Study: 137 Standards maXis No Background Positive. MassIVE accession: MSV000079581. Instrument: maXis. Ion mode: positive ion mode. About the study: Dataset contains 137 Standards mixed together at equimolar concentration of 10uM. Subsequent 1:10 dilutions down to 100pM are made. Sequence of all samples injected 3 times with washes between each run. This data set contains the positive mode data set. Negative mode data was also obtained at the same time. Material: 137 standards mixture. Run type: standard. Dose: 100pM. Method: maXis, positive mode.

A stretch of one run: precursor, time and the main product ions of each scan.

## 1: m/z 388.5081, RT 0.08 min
<pre>
[359.278]=13
[293.801]=15
[269.943]=13
[150.028]=25
[149.023]=100
[133.972]=13
[132.007]=14
[130.063]=14
[129.054]=21
[121.045]=15
[117.003]=15
[113.948]=19
[111.041]=22
[101.062]=13
</pre>

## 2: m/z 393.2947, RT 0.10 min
<pre>
[348.201]=13
[347.187]=13
[329.175]=19
[327.163]=28
[325.143]=11
[323.132]=11
[311.166]=13
[310.147]=14
[309.152]=11
[308.146]=11
[307.135]=11
[165.035]=12
[150.025]=16
[149.023]=100
</pre>

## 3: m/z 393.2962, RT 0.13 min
<pre>
[393.298]=16
[348.191]=16
[347.185]=29
[329.175]=37
[327.163]=20
[325.145]=15
[311.164]=12
[309.151]=28
[307.132]=22
[271.096]=10
[244.067]=9
[167.036]=9
[150.027]=12
[149.021]=100
</pre>

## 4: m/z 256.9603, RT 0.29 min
<pre>
[197.978]=10
[185.919]=14
[178.942]=13
[168.960]=13
[152.963]=29
[137.063]=9
[136.933]=10
[134.956]=100
[119.085]=13
[118.925]=13
[115.964]=10
[93.068]=12
[91.052]=11
[84.961]=14
</pre>

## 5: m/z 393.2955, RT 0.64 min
<pre>
[393.291]=8
[347.187]=20
[329.175]=24
[327.159]=12
[311.168]=10
[309.149]=10
[307.136]=13
[269.085]=7
[209.047]=14
[191.044]=7
[189.005]=8
[179.051]=7
[150.025]=8
[149.023]=100
</pre>

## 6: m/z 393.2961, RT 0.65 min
<pre>
[393.298]=12
[347.185]=27
[329.175]=34
[327.161]=29
[325.145]=11
[311.168]=17
[309.148]=11
[307.134]=13
[284.003]=13
[221.105]=13
[165.034]=11
[150.030]=14
[149.023]=100
[121.031]=8
</pre>

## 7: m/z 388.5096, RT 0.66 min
<pre>
[317.269]=14
[310.203]=13
[309.202]=35
[305.883]=14
[289.957]=13
[252.929]=13
[151.021]=15
[149.023]=100
[147.065]=16
[133.969]=20
[131.965]=14
[129.056]=35
[111.043]=38
[101.059]=17
</pre>

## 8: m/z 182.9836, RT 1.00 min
<pre>
[142.976]=13
[141.963]=15
[136.953]=29
[130.948]=13
[128.939]=17
[118.972]=18
[118.941]=28
[116.971]=33
[114.966]=14
[113.963]=65
[100.932]=38
[98.963]=29
[97.968]=100
[95.974]=12
</pre>

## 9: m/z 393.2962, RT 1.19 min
<pre>
[393.295]=16
[365.197]=13
[347.188]=30
[330.187]=10
[329.175]=28
[327.159]=30
[325.151]=11
[311.165]=23
[309.153]=21
[307.139]=15
[299.133]=10
[150.025]=12
[149.023]=100
[130.999]=13
</pre>

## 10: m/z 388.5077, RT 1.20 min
<pre>
[323.883]=12
[309.202]=14
[289.943]=14
[276.099]=12
[238.006]=13
[225.022]=11
[161.135]=12
[149.023]=100
[147.062]=13
[130.074]=15
[129.056]=23
[115.960]=11
[111.045]=26
[101.059]=15
</pre>

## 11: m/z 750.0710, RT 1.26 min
<pre>
[730.952]=10
[665.967]=9
[644.006]=11
[598.734]=8
[585.379]=11
[574.160]=10
[463.198]=12
[446.457]=9
[383.327]=8
[316.841]=8
[202.968]=10
[147.070]=9
[130.163]=13
[129.051]=100
</pre>

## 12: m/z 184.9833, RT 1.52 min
<pre>
[168.926]=16
[148.965]=20
[132.972]=16
[131.973]=18
[118.966]=28
[118.942]=31
[116.971]=100
[115.980]=17
[114.962]=26
[113.964]=24
[100.930]=43
[98.960]=24
[97.968]=61
[88.913]=19
</pre>

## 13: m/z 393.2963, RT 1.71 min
<pre>
[393.296]=13
[348.190]=29
[347.187]=62
[345.185]=12
[329.177]=24
[327.162]=39
[325.146]=20
[311.162]=28
[309.150]=15
[307.133]=12
[251.073]=13
[237.070]=11
[209.047]=12
[149.023]=100
</pre>

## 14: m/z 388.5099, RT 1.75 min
<pre>
[359.243]=10
[310.208]=14
[288.875]=10
[270.927]=9
[178.998]=8
[163.044]=9
[161.135]=10
[149.024]=100
[129.057]=23
[111.042]=18
[107.086]=10
[101.061]=19
[95.947]=8
[83.050]=10
</pre>

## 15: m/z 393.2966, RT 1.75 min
<pre>
[347.191]=19
[329.176]=41
[327.160]=59
[325.163]=14
[311.166]=14
[309.150]=14
[283.099]=12
[263.093]=19
[253.089]=12
[250.063]=14
[249.087]=13
[154.992]=12
[151.019]=14
[149.023]=100
</pre>

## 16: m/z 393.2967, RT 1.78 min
<pre>
[347.184]=29
[329.177]=27
[328.168]=19
[327.161]=30
[325.153]=16
[311.167]=21
[310.156]=15
[309.150]=17
[307.133]=17
[303.101]=14
[174.988]=14
[150.029]=15
[149.023]=100
[80.944]=18
</pre>

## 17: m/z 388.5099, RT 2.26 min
<pre>
[362.405]=14
[287.916]=15
[207.024]=16
[206.907]=15
[160.210]=17
[153.021]=18
[149.023]=100
[132.954]=15
[131.993]=15
[129.054]=14
[127.018]=19
[121.027]=19
[111.047]=22
[101.060]=17
</pre>

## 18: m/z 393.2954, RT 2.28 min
<pre>
[365.197]=8
[347.190]=19
[330.177]=8
[329.179]=26
[325.146]=21
[311.162]=24
[309.152]=9
[308.138]=10
[307.138]=10
[283.104]=10
[193.064]=9
[185.010]=9
[150.026]=10
[149.023]=100
</pre>

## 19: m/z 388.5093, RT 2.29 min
<pre>
[325.177]=12
[295.986]=13
[281.052]=13
[270.919]=13
[260.118]=14
[249.909]=13
[178.983]=12
[150.028]=12
[149.022]=100
[129.054]=32
[101.059]=18
[96.963]=14
[93.033]=13
[55.070]=13
</pre>

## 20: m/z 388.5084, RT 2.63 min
<pre>
[335.152]=14
[226.889]=13
[167.029]=13
[149.023]=100
[145.090]=13
[143.950]=14
[131.101]=13
[129.057]=25
[125.092]=13
[116.968]=15
[111.042]=19
[109.082]=13
[101.059]=29
[91.974]=13
</pre>

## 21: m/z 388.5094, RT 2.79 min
<pre>
[342.790]=12
[309.204]=14
[254.937]=11
[203.836]=11
[185.018]=11
[167.033]=13
[149.025]=100
[140.138]=11
[133.974]=11
[129.054]=27
[115.965]=19
[111.043]=19
[101.058]=27
[97.967]=12
</pre>

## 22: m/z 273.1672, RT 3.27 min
<pre>
[273.166]=100
[250.101]=6
[197.064]=6
[186.027]=6
[185.050]=6
[178.999]=8
[167.858]=7
[166.945]=9
[153.021]=7
[145.100]=11
[134.109]=6
[116.980]=6
[108.962]=6
[107.086]=13
</pre>

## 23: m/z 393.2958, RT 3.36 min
<pre>
[393.297]=25
[347.186]=83
[329.176]=39
[328.169]=26
[327.162]=47
[311.165]=28
[309.149]=21
[205.046]=15
[193.065]=15
[163.028]=20
[153.014]=17
[150.031]=17
[149.023]=100
[130.977]=15
</pre>

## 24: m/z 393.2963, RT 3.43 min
<pre>
[393.295]=17
[347.186]=22
[329.176]=16
[327.161]=25
[325.144]=12
[312.159]=7
[311.163]=14
[309.150]=17
[307.137]=13
[305.141]=7
[167.031]=8
[150.027]=9
[149.024]=100
[131.001]=7
</pre>

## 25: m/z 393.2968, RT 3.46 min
<pre>
[347.185]=29
[329.178]=60
[328.170]=22
[327.157]=58
[325.147]=17
[311.166]=32
[310.152]=13
[309.150]=29
[307.136]=30
[305.122]=12
[271.099]=16
[151.021]=14
[149.022]=100
[96.090]=16
</pre>

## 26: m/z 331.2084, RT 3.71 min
<pre>
[331.209]=100
[329.192]=12
[314.869]=9
[282.880]=12
[254.885]=12
[226.894]=15
[224.899]=9
[218.872]=14
[208.880]=20
[201.021]=9
[191.038]=10
[172.861]=10
[149.057]=20
[90.904]=10
</pre>

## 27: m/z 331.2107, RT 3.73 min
<pre>
[331.208]=100
[329.192]=9
[267.090]=8
[246.864]=10
[226.967]=8
[218.862]=8
[208.885]=22
[190.868]=24
[172.864]=13
[170.979]=10
[162.035]=9
[159.010]=9
[149.055]=12
[133.041]=15
</pre>

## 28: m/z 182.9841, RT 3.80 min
<pre>
[161.967]=12
[141.962]=18
[140.951]=14
[131.976]=20
[130.968]=18
[126.969]=14
[118.942]=21
[116.973]=29
[115.981]=13
[113.962]=51
[102.944]=15
[98.961]=27
[97.969]=100
[95.973]=33
</pre>

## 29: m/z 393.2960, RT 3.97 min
<pre>
[393.295]=31
[365.199]=27
[348.196]=21
[347.184]=53
[329.174]=66
[327.161]=65
[325.148]=24
[311.165]=40
[309.151]=34
[307.136]=33
[279.101]=19
[255.064]=20
[174.994]=20
[149.023]=100
</pre>

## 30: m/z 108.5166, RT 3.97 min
<pre>
[99.947]=90
[98.952]=29
[98.926]=40
[95.940]=58
[90.949]=100
[89.936]=33
[85.119]=35
[84.943]=36
[81.938]=77
[72.938]=52
[53.953]=37
</pre>

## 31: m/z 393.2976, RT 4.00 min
<pre>
[393.296]=23
[348.194]=14
[347.188]=46
[329.175]=53
[327.162]=50
[325.145]=21
[311.166]=25
[308.142]=13
[307.134]=26
[241.193]=12
[165.034]=13
[150.024]=18
[149.024]=100
[133.098]=13
</pre>

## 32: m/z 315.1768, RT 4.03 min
<pre>
[315.177]=100
[313.225]=12
[303.828]=12
[276.069]=13
[272.907]=12
[242.975]=12
[210.979]=12
[204.998]=12
[197.894]=13
[192.912]=12
[157.979]=13
[154.070]=15
[114.092]=15
[112.989]=12
</pre>

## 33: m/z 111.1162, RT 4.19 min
<pre>
[103.941]=20
[101.958]=13
[100.957]=22
[99.947]=95
[98.958]=14
[98.937]=18
[97.930]=29
[89.941]=15
[88.003]=17
[87.006]=30
[81.937]=100
[74.946]=18
[72.937]=31
</pre>

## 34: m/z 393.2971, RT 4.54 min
<pre>
[393.301]=36
[365.197]=30
[347.188]=79
[329.175]=88
[328.162]=20
[327.160]=70
[326.148]=27
[325.144]=28
[321.106]=20
[311.167]=22
[309.150]=24
[307.137]=24
[149.023]=100
[116.983]=20
</pre>

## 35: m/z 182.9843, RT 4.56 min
<pre>
[136.953]=24
[135.974]=15
[131.974]=38
[126.965]=24
[118.941]=20
[116.972]=45
[115.966]=19
[114.964]=20
[113.964]=60
[112.957]=18
[100.930]=25
[98.961]=49
[97.969]=100
[84.960]=15
</pre>

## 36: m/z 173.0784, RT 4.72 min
<pre>
[163.008]=7
[155.094]=8
[151.940]=7
[149.939]=8
[137.923]=7
[131.929]=21
[128.067]=8
[108.933]=8
[108.915]=15
[93.908]=7
[92.900]=12
[91.904]=14
[90.903]=100
[85.938]=7
</pre>

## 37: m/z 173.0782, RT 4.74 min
<pre>
[155.081]=11
[155.057]=11
[153.009]=10
[132.960]=10
[129.932]=15
[118.912]=10
[116.976]=11
[96.936]=12
[94.904]=17
[94.881]=11
[92.900]=50
[90.903]=100
[88.932]=12
[88.906]=12
</pre>

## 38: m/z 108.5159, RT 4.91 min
<pre>
[106.078]=23
[101.955]=14
[100.945]=35
[99.948]=100
[98.958]=13
[97.931]=50
[95.949]=13
[92.949]=16
[90.947]=47
[89.941]=52
[81.937]=64
[79.946]=19
[77.017]=15
[72.939]=27
</pre>

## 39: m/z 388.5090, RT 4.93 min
<pre>
[377.017]=11
[331.957]=15
[329.174]=17
[327.180]=16
[320.034]=11
[309.200]=13
[307.134]=12
[299.073]=15
[285.952]=16
[285.127]=12
[247.932]=12
[158.980]=13
[149.024]=100
[129.058]=18
</pre>

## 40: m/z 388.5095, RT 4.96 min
<pre>
[329.845]=14
[320.967]=13
[300.039]=13
[247.934]=19
[244.900]=14
[168.960]=14
[149.022]=100
[133.969]=18
[132.958]=13
[129.064]=13
[121.027]=18
[115.960]=16
[101.059]=19
[48.930]=14
</pre>

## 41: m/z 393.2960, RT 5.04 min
<pre>
[393.296]=25
[347.188]=44
[330.176]=19
[329.177]=44
[327.161]=52
[311.168]=55
[309.150]=37
[308.135]=19
[307.134]=36
[257.082]=34
[211.973]=19
[159.007]=20
[149.022]=100
[116.972]=18
</pre>

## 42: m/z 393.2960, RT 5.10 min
<pre>
[393.297]=40
[365.197]=39
[347.190]=56
[345.182]=23
[329.176]=68
[327.161]=76
[325.145]=40
[311.167]=54
[309.151]=38
[307.135]=47
[249.074]=22
[177.002]=23
[149.024]=100
[121.025]=24
</pre>

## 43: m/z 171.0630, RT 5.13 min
<pre>
[169.014]=10
[149.940]=12
[141.001]=9
[131.928]=49
[124.968]=13
[108.929]=13
[98.974]=12
[92.900]=19
[91.902]=11
[91.052]=8
[90.902]=100
[88.990]=11
[88.908]=17
[85.939]=10
</pre>

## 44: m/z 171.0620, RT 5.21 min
<pre>
[157.093]=11
[149.945]=11
[148.973]=11
[131.977]=10
[131.930]=24
[120.980]=9
[116.972]=10
[107.931]=9
[92.903]=35
[90.903]=100
[89.942]=10
[87.910]=11
[85.945]=8
[84.938]=11
</pre>

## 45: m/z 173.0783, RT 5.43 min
<pre>
[157.063]=10
[142.003]=10
[131.975]=10
[131.930]=23
[128.060]=10
[119.085]=10
[116.969]=11
[108.914]=12
[98.019]=10
[96.939]=10
[92.898]=24
[90.903]=100
[80.061]=10
[77.005]=10
</pre>

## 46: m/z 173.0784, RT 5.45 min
<pre>
[150.955]=11
[147.944]=15
[141.001]=10
[133.924]=17
[131.929]=21
[113.942]=12
[108.912]=14
[97.991]=12
[93.045]=12
[92.901]=62
[91.907]=13
[90.903]=100
[72.936]=11
[46.966]=11
</pre>

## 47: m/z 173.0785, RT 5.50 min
<pre>
[149.941]=24
[131.928]=16
[126.967]=12
[114.954]=11
[108.916]=22
[97.931]=15
[95.899]=11
[93.898]=10
[92.900]=41
[90.903]=100
[89.942]=11
[84.934]=13
[77.036]=10
[62.903]=11
</pre>

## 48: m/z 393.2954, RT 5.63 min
<pre>
[393.294]=41
[365.201]=45
[348.185]=19
[347.188]=52
[329.177]=67
[327.159]=59
[325.150]=31
[311.167]=38
[309.148]=40
[307.136]=47
[245.048]=19
[166.040]=27
[150.023]=35
[149.023]=100
</pre>

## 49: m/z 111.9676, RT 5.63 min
<pre>
[109.945]=26
[107.951]=14
[99.948]=81
[98.962]=44
[97.011]=14
[90.948]=20
[90.909]=10
[89.941]=17
[87.010]=21
[85.931]=19
[84.945]=11
[83.939]=9
[81.937]=100
[72.935]=21
</pre>

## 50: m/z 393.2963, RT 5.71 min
<pre>
[393.299]=41
[349.191]=19
[347.185]=38
[329.182]=33
[327.162]=58
[325.143]=32
[311.163]=64
[309.151]=33
[307.132]=43
[271.093]=21
[167.030]=22
[151.023]=23
[149.023]=100
[97.969]=20
</pre>

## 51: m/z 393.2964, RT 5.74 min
<pre>
[365.194]=22
[347.188]=68
[329.178]=46
[327.161]=70
[326.148]=21
[325.144]=19
[311.166]=35
[310.147]=19
[309.153]=29
[307.134]=36
[177.004]=17
[150.029]=16
[149.023]=100
[74.955]=17
</pre>

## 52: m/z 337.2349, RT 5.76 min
<pre>
[337.234]=100
[322.842]=4
[286.854]=5
[278.840]=5
[253.081]=5
[198.090]=5
[168.960]=5
[150.965]=4
[149.943]=5
[143.083]=5
[129.052]=14
[107.082]=5
[96.935]=4
[84.962]=7
</pre>

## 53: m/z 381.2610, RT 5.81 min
<pre>
[381.260]=100
[359.817]=11
[330.969]=10
[315.167]=10
[270.299]=10
[229.047]=11
[208.879]=10
[189.166]=12
[173.075]=17
[171.061]=72
[128.955]=11
[125.099]=12
[119.848]=10
[93.077]=15
</pre>

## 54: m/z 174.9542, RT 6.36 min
<pre>
[172.942]=9
[149.937]=11
[148.969]=10
[148.084]=11
[133.929]=22
[131.984]=11
[131.928]=17
[125.961]=9
[116.969]=11
[113.969]=10
[108.913]=14
[94.899]=12
[92.901]=73
[90.903]=100
</pre>

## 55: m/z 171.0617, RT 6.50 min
<pre>
[168.924]=9
[149.943]=18
[147.944]=11
[140.995]=12
[131.930]=29
[130.963]=11
[108.868]=10
[97.969]=15
[96.938]=11
[95.897]=11
[93.068]=22
[92.900]=17
[90.903]=100
[85.944]=12
</pre>

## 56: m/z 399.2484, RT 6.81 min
<pre>
[393.975]=25
[376.947]=22
[354.949]=23
[287.948]=23
[247.928]=36
[208.882]=22
[149.987]=22
[136.975]=21
[133.968]=48
[117.959]=28
[116.971]=37
[115.959]=100
[84.024]=22
[77.932]=24
</pre>

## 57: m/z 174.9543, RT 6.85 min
<pre>
[158.101]=10
[153.940]=12
[149.939]=10
[131.973]=13
[131.930]=15
[120.910]=10
[116.971]=10
[115.943]=10
[113.944]=10
[108.912]=24
[92.901]=46
[90.902]=100
[90.875]=16
[84.936]=9
</pre>

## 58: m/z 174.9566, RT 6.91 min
<pre>
[171.950]=9
[170.950]=9
[149.939]=22
[135.931]=10
[133.927]=10
[131.928]=20
[114.909]=11
[110.910]=16
[102.956]=9
[97.991]=10
[94.901]=18
[92.901]=49
[90.903]=100
[84.960]=13
</pre>

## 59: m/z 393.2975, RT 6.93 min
<pre>
[365.195]=22
[347.189]=78
[329.175]=33
[327.162]=37
[325.143]=20
[312.162]=22
[311.170]=36
[309.150]=46
[307.137]=48
[251.080]=29
[233.105]=23
[226.890]=22
[149.022]=100
[145.016]=20
</pre>

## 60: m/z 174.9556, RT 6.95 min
<pre>
[155.974]=12
[151.939]=15
[149.946]=26
[132.942]=11
[131.930]=17
[115.979]=14
[113.938]=13
[113.923]=13
[110.911]=20
[108.912]=11
[94.904]=11
[92.901]=62
[91.904]=14
[90.903]=100
</pre>
